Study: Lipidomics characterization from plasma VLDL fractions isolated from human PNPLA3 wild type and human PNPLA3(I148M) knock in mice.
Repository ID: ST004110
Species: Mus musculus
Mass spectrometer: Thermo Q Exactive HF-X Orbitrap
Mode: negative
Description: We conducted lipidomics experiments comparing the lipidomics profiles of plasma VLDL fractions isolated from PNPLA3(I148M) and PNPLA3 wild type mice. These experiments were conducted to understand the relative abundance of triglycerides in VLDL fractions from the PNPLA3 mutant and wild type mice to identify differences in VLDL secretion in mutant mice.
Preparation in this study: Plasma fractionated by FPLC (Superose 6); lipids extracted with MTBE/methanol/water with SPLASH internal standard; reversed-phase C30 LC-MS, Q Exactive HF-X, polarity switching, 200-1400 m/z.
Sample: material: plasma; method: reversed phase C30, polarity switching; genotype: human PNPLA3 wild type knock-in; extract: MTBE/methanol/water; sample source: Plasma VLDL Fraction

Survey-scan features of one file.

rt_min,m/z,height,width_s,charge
21.52,586.9036,1.1e5,18,-
21.52,255.1098,8.6e4,5,-
21.54,709.6442,2.4e5,4,-
21.54,536.8643,2.4e5,20,-
21.54,403.0932,2.3e5,54,-
21.54,586.8384,2.2e5,5,-
21.54,303.9140,2.2e5,9,-
21.54,371.9014,2.0e5,5,-
21.54,702.5888,2.0e5,7,-
21.54,471.9434,1.9e5,5,-
21.54,294.1795,1.8e5,11,-
21.54,588.8357,1.8e5,6,-
21.54,556.8713,1.7e5,11,-
21.54,713.6209,1.7e5,8,-
21.54,249.0231,1.7e5,21,-
21.54,317.9656,1.7e5,6,-
21.54,204.9402,1.7e5,5,-
21.54,248.8285,1.6e5,23,-
21.54,482.4668,1.5e5,11,-
21.54,568.8922,1.4e5,6,-
21.54,249.1200,1.3e5,7,-
21.54,221.1542,1.3e5,13,-
21.54,508.8941,1.3e5,29,-
21.54,572.8224,1.2e5,14,-
21.54,456.8979,1.2e5,25,-
21.54,472.9111,1.1e5,21,-
21.54,468.4509,1.1e5,18,-
21.54,439.8892,1.1e5,15,-
21.54,602.8524,1.0e5,7,-
21.54,604.8510,9.9e4,12,-
21.54,553.5026,9.8e4,26,-
21.54,264.9346,9.6e4,16,-
21.54,245.9890,9.3e4,19,-
21.54,838.9485,9.3e4,14,-
21.54,618.8677,9.1e4,20,-
21.54,691.6982,8.7e4,10,-
21.54,542.8551,8.3e4,20,-
21.54,342.0535,8.2e4,5,-
21.54,496.4832,8.1e4,14,-
21.54,620.8645,8.0e4,18,-
21.54,494.8528,7.8e4,6,-
21.54,253.0892,7.7e4,20,-
21.54,444.9733,7.4e4,7,-
21.54,208.0726,7.1e4,10,-
21.54,650.6541,6.2e4,13,-
21.55,594.5920,1.1e5,71,-
21.55,230.0415,8.6e4,23,-
21.55,458.3926,8.0e4,12,-
21.55,203.0207,7.5e4,10,-
21.57,202.9179,9.0e4,61,-
21.57,247.7947,8.5e4,24,-
21.57,246.9775,7.6e4,41,-
21.58,399.9600,1.0e5,14,-
21.58,719.5874,9.8e4,20,-
21.58,219.1094,6.3e4,7,-
21.60,385.1343,6.8e4,10,-
21.61,286.0271,7.9e4,21,-
21.63,384.0839,1.3e5,36,-
21.63,250.1600,9.9e4,38,-
21.63,490.8585,8.4e4,8,-
21.63,682.6441,7.3e4,5,-
21.63,341.1084,7.1e4,14,-
21.64,285.9676,7.6e4,14,-
21.64,538.8387,7.5e4,8,-
21.66,426.9854,1.0e5,9,-
21.69,624.6027,9.1e4,17,-
21.69,510.8824,7.7e4,12,-
21.70,736.5863,1.1e5,32,1
21.70,345.9831,9.1e4,12,-
21.70,486.9523,8.1e4,14,-
21.71,269.1401,9.6e4,9,-
21.71,348.8700,9.1e4,6,-
21.71,584.9074,7.5e4,8,-
21.73,578.8705,7.4e4,5,-
21.74,262.9896,1.3e5,6,-
21.74,530.9351,7.0e4,9,-
21.76,315.1428,8.5e4,7,-
21.77,440.4197,1.1e5,49,-
21.77,454.4358,9.1e4,22,-
21.77,506.8723,8.6e4,5,-
21.77,344.0912,8.5e4,9,-
21.77,203.0207,5.6e4,9,-
21.77,228.9804,5.3e4,9,-
21.79,697.6605,1.1e5,16,-
21.79,652.6344,9.4e4,35,-
21.79,709.6750,8.8e4,11,-
21.79,606.8489,8.8e4,43,-
21.79,854.9622,8.7e4,9,-
21.79,594.9636,6.6e4,6,-
21.80,467.9484,8.6e4,23,-
21.80,504.8773,8.4e4,7,-
21.80,568.8916,7.9e4,12,-
21.80,505.9041,5.9e4,11,-
21.82,224.9410,1.7e5,37,-
21.82,682.6436,8.6e4,7,-
21.83,278.1110,1.1e5,54,-
21.83,891.8749,8.8e4,27,-
21.83,208.0726,8.6e4,12,-
21.83,249.2198,8.6e4,8,-
21.85,243.0604,1.3e5,45,-
21.85,426.9853,1.0e5,13,-
21.85,572.8877,9.1e4,31,-
21.85,249.1172,8.9e4,11,-
21.85,331.1128,7.0e4,10,-
21.85,229.9374,6.5e4,6,-
21.86,266.9107,8.1e4,20,-
21.88,490.8589,9.9e4,11,-
21.88,286.1164,8.3e4,9,-
21.88,725.6940,7.1e4,11,-
21.88,548.8827,6.3e4,11,-
21.89,224.9369,1.5e5,6,-
21.89,581.5328,9.2e4,7,-
21.89,294.9533,8.1e4,14,-
21.91,608.6079,1.1e5,60,-
21.91,371.1690,1.1e5,19,-
21.91,293.1031,9.0e4,5,-
21.91,510.4977,8.6e4,5,-
21.92,793.6302,1.1e5,64,-
21.92,838.9492,1.0e5,20,-
21.92,482.4666,9.6e4,17,-
21.92,497.4400,9.5e4,27,-
21.92,342.0533,8.5e4,10,-
21.92,247.0941,7.8e4,16,-
21.92,229.1085,5.1e4,6,-
21.94,586.8381,1.2e5,30,-
21.94,535.9357,9.8e4,8,-
21.94,622.6233,9.4e4,43,-
21.94,372.1270,8.2e4,11,-
21.94,249.0229,7.5e4,13,-
21.94,506.8733,7.1e4,7,-
21.95,460.8917,8.7e4,10,-
21.95,239.1292,8.4e4,12,-
21.95,552.5446,7.5e4,9,-
21.95,665.6471,7.4e4,5,-
21.97,798.6075,1.2e5,35,-
21.97,584.8400,6.3e4,7,-
21.97,514.8945,5.8e4,5,-
21.98,636.6394,1.4e5,35,-
21.98,227.0283,1.3e5,50,-
21.98,572.8219,9.8e4,5,-
21.98,580.5765,6.9e4,11,-
22.00,236.1056,1.3e5,44,-
22.00,225.8970,6.8e4,10,-
22.01,212.9107,1.7e5,9,-
22.01,367.9071,1.2e5,32,-
22.01,249.2133,1.1e5,17,-
22.01,719.5873,1.0e5,16,-
22.01,737.5820,8.0e4,21,-
22.03,456.8980,1.1e5,46,-
22.03,553.5025,1.0e5,23,-
22.03,919.9062,9.9e4,8,-
22.04,329.1582,9.2e4,5,-
22.06,620.8651,7.5e4,8,-
22.07,607.6046,2.2e5,87,-
22.07,421.9428,9.4e4,5,-
22.07,568.5404,8.3e4,7,-
22.07,264.0950,6.2e4,7,-
22.09,669.6295,1.4e5,104,-
22.09,606.8483,7.3e4,6,-
22.10,468.4511,1.3e5,15,-
22.10,249.2192,1.1e5,20,-
22.10,652.6346,9.0e4,20,-
22.10,276.1039,7.9e4,18,-
22.11,249.0102,1.4e5,12,-
22.11,358.0864,1.1e5,20,-
22.11,472.9110,7.3e4,16,-
22.11,277.1448,6.7e4,8,-
22.13,466.9448,1.2e5,54,-
22.13,346.8722,9.7e4,19,-
22.13,262.9895,9.6e4,10,-
22.13,568.8910,6.9e4,13,-
22.14,224.9371,1.9e5,9,-
22.14,892.8778,8.6e4,17,-
22.16,344.0911,1.2e5,24,-
22.16,230.0415,9.4e4,43,-
22.16,365.1354,8.7e4,7,-
22.16,294.0979,7.6e4,6,-
22.17,224.9408,1.7e5,7,-
22.17,244.1067,9.6e4,44,-
22.19,736.5863,1.1e5,18,-
22.19,492.8564,1.1e5,42,-
22.19,586.9031,8.7e4,20,-
22.20,482.4669,9.7e4,11,-
22.20,439.8893,9.2e4,5,-
22.20,765.7337,9.0e4,19,-
22.20,510.8824,8.4e4,7,-
22.22,654.6118,1.2e5,56,-
22.22,315.0819,1.1e5,44,-
22.22,315.1424,8.8e4,10,-
22.22,838.9491,8.6e4,5,-
22.22,637.6167,8.3e4,7,-
22.22,317.9656,8.3e4,18,-
22.23,358.0866,1.2e5,30,-
22.23,570.8906,9.9e4,24,-
22.23,249.2132,9.1e4,7,-
22.23,763.6046,7.1e4,9,-
22.25,682.6433,1.3e5,19,-
22.25,763.7561,9.4e4,10,-
22.25,725.6929,9.0e4,17,-
22.26,224.9375,1.9e5,6,-
22.26,426.9853,1.2e5,19,-
22.26,622.6234,1.1e5,20,-
22.26,650.6549,1.1e5,26,-
22.26,249.1171,9.5e4,28,-
22.26,854.9610,9.2e4,22,-
22.26,385.1348,7.2e4,8,-
22.28,262.0751,1.2e5,10,-
22.28,273.1207,1.2e5,20,-
22.28,247.7948,9.4e4,29,-
22.29,585.5353,2.0e5,16,-
22.29,249.1498,1.3e5,16,-
22.29,708.6973,1.1e5,22,-
22.29,221.1543,1.0e5,33,-
22.29,709.6747,1.0e5,22,-
22.29,494.8527,1.0e5,10,-
22.29,664.6701,8.8e4,22,-
22.29,212.9878,8.8e4,13,-
22.29,496.4827,8.5e4,9,-
22.31,947.9387,1.1e5,6,-
22.31,454.4357,9.9e4,22,-
22.31,919.9066,8.9e4,8,-
22.31,710.6494,8.5e4,14,-
22.32,212.9790,2.4e5,86,-
22.32,200.9192,7.3e4,8,-
22.34,201.1131,1.1e5,27,-
22.34,301.5261,9.5e4,46,-
22.35,588.8357,1.2e5,37,-
22.35,586.8383,1.2e5,28,-
22.35,501.4408,9.3e4,11,-
22.35,225.8971,9.1e4,5,-
22.35,553.5028,8.4e4,6,-
22.37,236.9300,1.1e5,10,-
22.37,399.9599,1.1e5,18,-
22.37,344.0910,1.1e5,11,-
22.37,201.1494,5.5e4,10,-
22.38,797.6039,2.3e5,61,-
22.38,641.5981,1.4e5,73,-
22.38,204.9701,1.3e5,24,-
22.38,458.3926,9.5e4,15,-
22.38,329.1586,9.0e4,16,-
22.38,486.9520,7.3e4,8,-
22.38,472.4084,6.9e4,7,-
22.40,814.6021,1.6e5,69,-
22.40,680.6654,1.3e5,61,-
22.40,269.1402,1.0e5,41,-
22.40,556.8715,1.0e5,19,-
22.40,212.9879,8.3e4,4,-
22.40,443.3734,7.2e4,13,-
22.41,490.8588,1.0e5,11,-
22.41,304.1267,1.0e5,19,-
22.41,552.5449,1.0e5,8,-
22.41,213.0991,8.4e4,14,-
22.41,467.9486,6.4e4,10,-
22.43,608.6078,9.9e4,20,-
22.43,342.0531,8.3e4,10,-
22.44,542.8554,1.1e5,20,-
22.44,510.4977,1.1e5,19,-
22.44,208.0725,7.9e4,4,-
22.44,566.5603,7.5e4,17,-
22.44,572.8886,6.7e4,9,-
22.46,482.4669,1.0e5,17,-
22.46,496.4829,9.3e4,4,-
22.46,460.8922,7.7e4,17,-
22.47,535.7939,1.6e5,8,-
22.47,537.7929,1.4e5,8,-
22.47,798.6075,1.3e5,25,-
22.47,753.7249,9.7e4,9,-
22.47,227.1152,7.3e4,6,-
22.49,780.7529,2.1e5,49,-
22.50,498.7865,2.0e5,8,-
22.50,555.8391,1.8e5,8,-
22.50,426.9513,1.1e5,62,-
22.50,708.6974,8.7e4,9,-
22.50,346.8724,8.3e4,7,-
22.50,386.1303,7.6e4,13,-
22.52,250.9807,1.4e5,73,-
22.53,378.9187,1.3e5,20,-
22.53,522.9116,1.2e5,23,-
22.53,255.1101,1.1e5,14,-
22.53,225.8969,9.9e4,6,-
22.53,317.9658,8.7e4,12,-
22.53,257.1258,8.4e4,11,-
22.53,584.8406,7.8e4,9,-
22.53,624.6033,7.1e4,4,-
22.55,497.4398,1.1e5,6,-
22.55,262.9896,1.1e5,8,-
22.55,553.5027,9.0e4,13,-
22.56,570.5174,1.7e5,45,-
22.56,257.9396,1.5e5,46,-
22.56,243.0605,1.1e5,15,-
22.56,544.9675,1.1e5,7,-
22.57,248.7304,1.7e5,8,-
22.57,486.9524,1.0e5,6,-
22.57,709.6747,9.6e4,9,-
22.57,293.1027,8.1e4,5,-
22.59,737.5812,1.1e5,16,-
22.59,854.9628,1.1e5,8,-
22.59,821.7960,8.2e4,11,-
22.61,737.7035,1.2e5,49,-
22.61,294.1795,1.0e5,17,-
22.61,315.0820,1.0e5,11,-
22.61,247.0941,1.0e5,25,-
22.62,580.5755,7.3e4,5,-
22.64,548.8828,8.8e4,15,-
22.65,300.9763,1.0e5,17,-
22.66,466.9450,1.0e5,19,-
22.66,682.6435,9.8e4,7,-
22.66,269.1402,9.0e4,10,-
22.66,215.1284,5.9e4,8,-
22.68,864.8468,1.5e5,48,-
22.68,229.0375,1.3e5,12,-
22.68,492.8564,9.5e4,5,-
22.68,753.7230,9.4e4,7,-
22.68,202.9180,8.3e4,13,-
22.68,200.9190,8.3e4,10,-
22.68,765.7340,8.1e4,11,-
22.70,514.9217,1.4e5,66,-
22.70,317.9656,9.6e4,5,-
22.71,262.0749,9.0e4,3,-
22.71,375.1645,7.8e4,9,-
22.71,262.1238,7.6e4,13,-
22.73,772.9591,2.4e5,16,-
22.73,224.9376,2.1e5,53,-
22.73,681.6400,1.9e5,42,-
22.74,204.9701,2.3e5,9,-
22.74,852.9654,1.6e5,23,-
22.74,636.6393,1.5e5,31,-
22.74,680.6652,1.5e5,10,-
22.74,315.0819,1.4e5,14,-
22.74,386.1300,1.2e5,23,-
22.74,458.3927,9.7e4,12,-
22.74,471.1459,8.5e4,8,-
22.75,242.1764,2.2e5,43,-
22.75,421.9427,2.1e5,7,-
22.75,455.1518,2.0e5,13,-
22.75,209.1544,1.9e5,58,-
22.75,371.9017,1.7e5,9,-
22.75,791.7875,1.4e5,8,-
22.75,300.0816,1.3e5,23,-
22.75,692.7018,1.3e5,10,-
22.75,665.6473,1.3e5,10,-
22.75,331.1130,1.3e5,20,-
22.75,458.8947,1.2e5,42,-
22.75,213.0991,1.2e5,23,-
22.75,557.9176,1.1e5,5,-
22.75,727.6006,1.1e5,7,-
22.75,294.0978,1.0e5,6,-
22.75,301.5253,1.0e5,16,-
22.75,249.2189,1.0e5,9,-
22.77,355.0875,2.4e5,7,-
22.77,369.1030,2.4e5,8,-
22.77,396.8917,2.1e5,4,-
22.77,743.5959,2.0e5,13,1
22.77,212.9875,2.0e5,7,-
22.77,719.7301,1.9e5,15,-
22.77,736.7284,1.9e5,10,-
22.77,333.9386,1.9e5,10,-
22.77,367.9069,1.9e5,7,-
22.77,735.7251,1.8e5,15,-
22.77,218.0781,1.7e5,21,-
22.77,761.7773,1.7e5,8,1
22.77,341.1084,1.7e5,9,-
22.77,705.7147,1.6e5,21,-
22.77,400.9098,1.6e5,6,-
22.77,308.9164,1.6e5,5,-
22.77,733.7456,1.6e5,8,-
22.77,257.1258,1.6e5,13,-
22.77,578.8699,1.5e5,20,-
22.77,525.4907,1.3e5,7,-
22.77,208.0493,1.3e5,6,-
22.77,489.9307,1.3e5,4,-
22.77,803.8236,1.2e5,12,-
22.77,244.1067,1.2e5,30,-
22.77,267.0105,1.2e5,15,-
22.77,293.1028,1.2e5,13,-
22.77,817.8396,1.2e5,5,-
22.77,789.8080,1.1e5,13,-
22.77,497.4590,1.1e5,16,-
22.77,400.1091,1.1e5,12,-
22.77,444.8918,1.0e5,4,-
22.77,301.0769,8.9e4,12,-
22.78,378.9189,2.2e5,9,-
22.78,310.9313,2.2e5,6,-
22.78,511.4739,2.1e5,20,-
22.78,595.5684,2.1e5,10,-
22.78,264.9345,2.0e5,6,-
22.78,510.8823,2.0e5,5,-
22.78,346.9975,2.0e5,7,-
22.78,301.1155,2.0e5,53,-
22.78,567.5368,1.9e5,9,-
22.78,428.1016,1.8e5,10,-
22.78,334.9978,1.7e5,7,-
22.78,414.1249,1.7e5,17,-
22.78,278.1110,1.6e5,16,-
22.78,525.4712,1.5e5,128,-
22.78,535.9355,1.5e5,5,-
22.78,831.8568,1.5e5,6,-
22.78,470.9730,1.4e5,5,-
22.78,376.9039,1.3e5,5,-
22.78,446.9066,1.2e5,7,-
